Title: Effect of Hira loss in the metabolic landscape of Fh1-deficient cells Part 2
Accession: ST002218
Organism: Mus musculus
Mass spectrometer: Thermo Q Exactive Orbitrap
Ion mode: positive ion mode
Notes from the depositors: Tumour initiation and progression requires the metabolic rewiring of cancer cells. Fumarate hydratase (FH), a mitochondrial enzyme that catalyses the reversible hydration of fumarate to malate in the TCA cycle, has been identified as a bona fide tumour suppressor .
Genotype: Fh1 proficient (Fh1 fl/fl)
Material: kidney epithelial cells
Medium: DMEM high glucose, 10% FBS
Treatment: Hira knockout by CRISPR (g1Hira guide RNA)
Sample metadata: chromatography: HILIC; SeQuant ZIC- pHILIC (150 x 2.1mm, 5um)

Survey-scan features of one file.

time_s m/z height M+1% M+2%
75 84.283 2.0e6 - -
75 785.508 2.0e6 75 -
75 763.492 1.9e6 97 -
75 631.414 1.8e6 64 -
75 81.506 1.4e6 - -
75 740.559 1.4e6 44 -
75 800.649 1.3e6 - -
75 778.573 1.3e6 44 -
76 702.507 2.5e6 45 -
76 738.448 1.5e6 60 -
76 729.525 1.4e6 - -
76 675.543 1.3e6 45 -
76 786.521 1.3e6 50 -
78 149.023 1.0e7 11 -
78 701.558 5.0e6 34 -
78 628.383 3.9e6 68 -
78 716.523 2.6e6 49 -
79 694.422 2.4e6 76 -
79 369.352 1.4e6 - -
80 279.159 5.0e6 22 -
80 606.370 3.7e6 64 -
80 650.396 3.4e6 63 -
80 672.409 2.8e6 74 -
80 434.384 2.3e6 - -
82 562.344 3.4e6 63 -
82 716.436 2.0e6 71 -
83 414.285 2.7e7 23 4
83 408.368 5.5e6 28 -
83 584.356 3.8e6 53 -
83 540.330 2.9e6 53 -
83 518.318 2.1e6 46 -
83 421.259 1.4e6 - -
84 397.258 8.5e6 23 3
84 524.372 3.5e6 31 -
84 391.341 2.8e6 28 -
84 267.123 2.7e6 20 -
84 736.432 2.6e6 38 -
84 496.304 1.5e6 51 -
84 780.458 1.5e6 44 -
85 341.196 9.0e6 22 -
85 648.380 4.9e6 37 -
85 692.406 3.7e6 35 -
85 285.133 3.5e6 18 -
85 235.154 3.2e6 - -
85 101.060 2.5e6 - -
85 183.078 2.3e6 - -
85 520.333 2.1e6 28 -
85 309.227 1.8e6 - -
85 399.246 1.4e6 - -
85 608.386 1.3e6 - -
87 604.354 6.5e6 29 -
87 163.075 5.5e6 13 -
87 207.159 5.2e6 - -
87 239.128 4.1e6 14 -
87 358.222 1.7e6 - -
87 564.359 1.7e6 - -
87 376.176 1.5e6 - -
88 251.185 1.2e7 15 -
88 496.340 8.1e6 25 5
88 560.328 6.6e6 29 -
88 516.302 5.7e6 24 -
88 522.356 4.7e6 33 -
88 192.138 3.3e6 - -
88 494.324 2.9e6 27 -
88 476.307 2.4e6 22 -
88 224.186 1.4e6 - -
89 432.280 2.7e6 20 -
89 191.128 1.7e6 - -
90 472.275 5.3e6 22 -
90 428.249 3.6e6 22 -
90 388.254 3.0e6 17 -
92 193.143 1.8e7 8 -
92 344.228 4.9e6 15 -
92 210.170 3.8e6 - -
92 179.128 2.9e6 - -
92 384.223 2.2e6 - -
92 117.091 1.7e6 - -
93 239.149 7.7e6 - -
93 300.202 6.7e6 - -
93 190.090 5.9e6 11 -
93 239.139 5.7e6 15 -
93 256.175 3.2e6 - -
93 165.112 3.1e6 - -
93 283.175 2.5e6 - -
93 314.181 2.3e6 - -
93 358.207 1.8e6 - -
93 402.233 1.6e6 - -
94 176.074 1.9e7 - -
94 171.113 1.6e7 - -
94 195.123 6.5e6 11 -
94 144.065 4.7e6 - -
94 270.155 1.9e6 - -
94 253.128 1.7e6 - -
94 229.155 1.7e6 - -
94 209.102 1.3e6 - -
95 185.097 1.4e7 9 -
95 110.065 9.9e6 6 -
95 123.096 2.6e6 - -
98 369.351 6.2e6 29 4
98 190.107 5.8e6 9 -
98 151.096 2.2e6 - -
98 172.116 1.6e6 - -
99 300.289 1.6e6 19 -
100 220.118 3.0e7 11 -
100 232.154 1.1e7 12 -
100 146.027 5.4e6 5 4
100 273.091 2.2e6 22 -
100 242.100 1.4e6 12 -
102 104.071 6.3e6 4 -
102 134.081 3.0e6 8 -
102 114.091 2.8e6 8 -
103 298.097 9.0e6 12 4
104 198.087 1.3e6 - -
105 110.065 2.2e6 - -
109 146.165 2.9e6 - -
111 212.095 1.0e8 7 4
111 194.084 6.6e6 - -
111 234.077 4.6e6 7 6
111 102.128 1.5e6 - -
112 218.138 1.9e6 11 -
121 185.128 1.7e6 13 -
121 170.081 1.7e6 - -
129 123.055 4.3e6 7 -
147 124.087 1.5e6 - -
155 403.232 1.3e6 23 -
157 124.087 3.0e7 7 -
158 496.340 3.6e6 26 -
158 522.355 1.3e6 30 -
160 239.139 1.6e7 12 -
160 162.058 1.4e7 - -
160 134.081 8.2e6 4 -
160 176.074 7.5e6 - -
160 229.155 5.5e6 - -
160 228.123 3.9e6 - -
160 202.180 1.6e6 - -
160 314.181 1.4e6 - -
160 226.180 1.3e6 - -
161 298.097 8.7e7 11 4
161 123.055 3.3e7 7 -
161 185.097 1.8e7 9 -
161 146.027 1.6e7 5 4
161 406.202 1.4e7 25 3
161 110.065 1.3e7 4 -
161 118.086 1.1e7 6 -
161 326.378 6.1e6 21 -
161 144.065 5.9e6 - -
161 355.063 3.9e6 - -
161 136.062 3.6e6 - -
161 104.071 3.4e6 - -
161 246.170 3.1e6 14 -
161 83.060 3.1e6 - -
161 209.102 2.4e6 - -
161 160.043 2.2e6 - -
161 332.331 2.1e6 22 -
161 509.185 1.7e6 24 -
161 176.038 1.5e6 - -
162 271.074 1.6e6 - -
163 170.081 1.9e8 8 1
163 152.071 1.5e7 8 -
163 150.112 2.6e6 8 -
163 134.060 2.3e6 - -
165 171.113 6.1e6 - -
166 104.071 3.5e6 - -
166 304.300 2.2e6 - -
171 232.154 3.1e7 13 1
171 171.113 6.5e6 - -
171 83.060 2.7e6 - -
171 166.086 2.3e6 - -
171 130.050 1.7e6 8 -
171 146.165 1.4e6 9 -
172 102.128 1.4e6 - -
179 171.113 6.0e6 - -
179 166.086 2.8e6 - -
180 220.118 6.4e7 10 1
180 242.100 6.7e6 9 1
190 171.113 6.1e6 - -
190 166.086 3.7e6 - -
193 198.087 4.6e6 8 -
195 166.086 4.3e6 - -
198 136.062 2.5e7 5 -
198 171.113 6.1e6 - -
198 114.091 1.3e6 - -
199 210.134 1.5e7 8 1
203 218.139 6.9e6 11 -
208 114.066 7.3e7 5 -
208 171.113 6.2e6 - -
208 227.125 3.9e6 8 -
208 325.154 2.9e6 10 5
212 114.055 2.2e6 7 -
214 121.084 4.3e6 - -
214 103.054 3.8e6 - -
215 166.077 1.4e6 - -
217 131.049 2.3e6 - -
219 166.086 3.5e8 10 -
219 121.084 1.2e7 4 -
219 103.054 1.2e7 8 -
219 171.113 1.1e7 - -
219 207.113 3.2e6 12 -
219 149.060 2.5e6 9 -
219 190.086 2.1e6 17 -
